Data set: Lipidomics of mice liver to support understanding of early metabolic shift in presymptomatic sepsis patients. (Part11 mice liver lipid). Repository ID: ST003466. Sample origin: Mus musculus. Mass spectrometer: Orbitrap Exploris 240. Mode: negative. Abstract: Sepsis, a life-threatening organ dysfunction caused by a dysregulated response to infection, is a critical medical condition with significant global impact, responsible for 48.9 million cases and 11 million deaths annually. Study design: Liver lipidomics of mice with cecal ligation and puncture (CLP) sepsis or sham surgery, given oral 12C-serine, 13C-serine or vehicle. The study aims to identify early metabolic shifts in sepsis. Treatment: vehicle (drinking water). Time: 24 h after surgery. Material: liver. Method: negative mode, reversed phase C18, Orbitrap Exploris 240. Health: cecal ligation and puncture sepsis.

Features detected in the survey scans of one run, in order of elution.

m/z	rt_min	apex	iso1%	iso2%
1423.964	15.41	3.1e5	92	46
223.028	15.42	3.3e5	-	-
239.060	15.42	1.1e5	-	-
724.486	15.44	7.7e4	64	-
1475.994	15.48	1.9e5	80	42
223.028	15.58	1.8e5	-	-
1451.996	15.65	4.3e5	97	44
1473.978	15.65	1.5e5	87	49
1425.980	15.65	1.2e5	89	37
1478.011	15.69	7.6e4	88	42
223.028	15.86	1.2e5	-	-
607.328	15.91	9.6e4	-	-
226.966	16.15	2.6e5	-	-
877.662	16.43	9.5e4	-	-
492.362	16.43	8.8e4	-	-
557.833	16.63	7.6e4	-	-
640.839	16.67	9.7e4	-	-
352.912	16.75	8.0e4	-	-
572.852	16.85	1.2e5	-	-
919.708	16.85	1.1e5	64	36
708.826	17.19	9.7e4	-	-
326.188	18.79	8.0e4	-	-
230.900	18.92	8.2e4	-	-
393.172	19.10	1.0e5	-	-
557.833	19.20	1.1e5	-	-
228.903	19.23	1.2e5	-	-
255.922	19.37	1.2e5	-	-
206.994	19.51	7.7e4	-	-
329.085	19.55	7.7e4	-	-
379.156	19.60	9.6e4	-	-
434.862	19.60	8.0e4	-	-
313.880	19.63	7.5e4	-	-
585.830	19.68	7.6e4	-	-
298.887	19.71	1.3e5	-	-
493.852	19.81	8.6e4	-	-
265.951	19.85	2.7e5	-	-
432.865	19.86	1.2e5	-	-
475.886	19.86	8.2e4	-	-
240.929	19.91	1.7e5	-	-
323.909	19.91	1.6e5	-	-
296.890	19.92	1.9e5	-	-
557.834	20.02	1.2e5	-	-
366.874	20.05	8.8e4	-	-
469.913	20.08	2.2e5	-	-
391.897	20.11	1.4e5	-	-
215.868	20.23	7.5e4	-	-
459.884	20.29	1.3e5	-	-
595.859	20.30	1.6e5	-	-
553.874	20.39	7.8e4	-	-
500.853	20.42	1.6e5	-	-
394.890	20.43	1.8e5	-	-
462.879	20.43	9.6e4	-	-
458.867	20.44	1.0e5	-	-
261.892	20.45	9.4e4	-	-
527.872	20.48	1.5e5	-	-
529.869	20.48	7.5e4	-	-
570.837	20.51	1.3e5	-	-
394.891	20.59	2.1e5	-	-
326.903	20.59	1.0e5	-	-
376.952	20.62	8.1e4	-	-
731.833	20.63	1.3e5	-	-
537.901	20.65	2.2e5	-	-
243.954	20.66	8.4e4	-	-
308.916	20.67	1.9e5	-	-
663.846	20.67	1.3e5	-	-
364.877	20.70	1.2e5	-	-
333.938	20.71	3.7e5	-	-
401.925	20.73	2.5e5	-	-
204.940	20.83	7.8e4	-	-
325.906	20.90	7.5e4	-	-
231.932	20.91	2.6e5	-	-
653.817	20.91	8.4e4	-	-
367.906	20.92	3.1e5	-	-
299.919	20.92	1.7e5	-	-
357.878	20.93	9.3e4	-	-
425.865	20.93	8.0e4	-	-
435.894	20.94	2.4e5	-	-
393.894	20.94	8.2e4	-	-
444.939	20.94	7.4e4	-	-
238.932	20.95	4.9e5	-	-
512.878	20.95	1.8e5	-	-
706.812	20.95	1.2e5	-	-
561.840	20.95	8.7e4	-	-
442.894	20.97	5.0e5	-	-
568.840	20.97	1.7e5	-	-
376.903	20.97	1.4e5	-	-
772.802	20.97	1.4e5	-	-
571.868	20.97	1.3e5	-	-
638.824	20.97	1.2e5	-	-
799.819	20.97	1.0e5	-	-
502.850	20.97	9.8e4	-	-
707.843	20.97	9.3e4	-	-
842.787	20.97	8.0e4	-	-
374.906	20.98	4.9e5	-	-
782.830	20.98	3.6e5	-	-
673.874	20.98	2.4e5	-	-
605.888	20.98	2.2e5	-	-
704.814	20.98	2.0e5	-	-
503.881	20.98	2.0e5	-	-
636.827	20.98	1.9e5	-	-
444.891	20.98	1.5e5	-	-
526.855	20.98	1.5e5	-	-
840.788	20.98	1.1e5	-	-
639.856	20.98	1.0e5	-	-
774.801	20.98	9.5e4	-	-
976.763	20.98	9.3e4	-	-
924.757	20.98	8.6e4	-	-
720.789	20.98	8.5e4	-	-
825.820	20.98	8.4e4	-	-
945.822	20.98	8.2e4	-	-
867.806	20.98	7.8e4	-	-
664.827	20.98	7.8e4	-	-
368.907	20.98	7.7e4	-	-
714.843	20.99	4.3e5	-	-
850.817	20.99	3.1e5	32	39
352.912	20.99	2.0e5	-	-
716.841	20.99	1.9e5	-	-
741.859	20.99	1.8e5	-	-
624.861	20.99	1.7e5	-	-
203.082	20.99	1.5e5	-	-
556.874	20.99	1.2e5	-	-
215.868	20.99	1.2e5	-	-
787.847	20.99	1.1e5	-	-
568.902	20.99	9.0e4	-	-
379.931	20.99	9.0e4	-	-
788.778	20.99	8.9e4	-	-
665.843	20.99	8.7e4	-	-
216.937	20.99	8.1e4	-	-
775.830	20.99	7.8e4	-	-
311.944	20.99	7.5e4	-	-
284.924	20.99	7.5e4	-	-
239.950	20.99	7.5e4	-	-
371.901	21.00	2.5e5	-	-
643.850	21.00	2.4e5	-	-
918.805	21.00	2.3e5	-	-
986.792	21.00	2.1e5	-	-
575.862	21.00	2.0e5	-	-
692.849	21.00	1.8e5	-	-
784.829	21.00	1.8e5	-	-
779.825	21.00	1.7e5	-	-
847.810	21.00	1.7e5	-	-
760.836	21.00	1.6e5	-	-
1042.814	21.00	1.4e5	-	-
1132.798	21.00	1.4e5	-	-
912.792	21.00	1.4e5	-	-
828.822	21.00	1.3e5	-	-
640.842	21.00	1.2e5	-	-
868.793	21.00	1.1e5	-	-
1054.780	21.00	1.1e5	-	-
732.815	21.00	9.7e4	-	-
227.894	21.00	9.5e4	-	-
612.896	21.00	9.1e4	-	-
544.908	21.00	7.8e4	-	-
488.886	21.00	7.6e4	-	-
1192.753	21.00	7.4e4	-	-
702.877	21.01	4.4e5	24	-
928.835	21.01	4.0e5	26	-
770.865	21.01	3.6e5	33	-
996.822	21.01	3.0e5	-	-
838.853	21.01	2.7e5	46	-
1012.796	21.01	2.4e5	39	-
225.897	21.01	2.3e5	-	-
439.888	21.01	2.2e5	-	-
1148.771	21.01	1.8e5	-	-
906.839	21.01	1.7e5	-	-
507.876	21.01	1.6e5	-	-
974.827	21.01	1.5e5	-	-
809.847	21.01	1.4e5	-	-
1048.764	21.01	1.3e5	-	-
1080.783	21.01	1.3e5	-	-
711.837	21.01	1.3e5	-	-
757.832	21.01	1.3e5	-	-
689.846	21.01	1.2e5	-	-
915.798	21.01	1.2e5	-	-
964.798	21.01	1.2e5	-	-
810.837	21.01	1.2e5	-	-
900.822	21.01	1.1e5	-	-
893.807	21.01	1.0e5	-	-
402.885	21.01	9.5e4	-	-
803.827	21.01	9.4e4	-	-
1122.767	21.01	9.3e4	-	-
396.891	21.01	9.1e4	-	-
476.921	21.01	8.9e4	-	-
946.812	21.01	8.1e4	-	-
910.776	21.01	7.7e4	-	-
1004.763	21.01	7.6e4	-	-
1110.803	21.01	7.5e4	-	-
634.890	21.02	4.7e5	23	24
876.821	21.02	4.4e5	27	-
468.896	21.02	4.1e5	-	-
498.915	21.02	3.9e5	30	14
944.808	21.02	3.3e5	-	-
343.994	21.02	2.7e5	-	-
990.803	21.02	2.6e5	-	-
730.823	21.02	2.2e5	-	-
1002.774	21.02	2.2e5	-	-
960.784	21.02	1.9e5	41	-
1070.761	21.02	1.5e5	-	-
832.835	21.02	1.5e5	-	-
1138.748	21.02	1.4e5	69	-
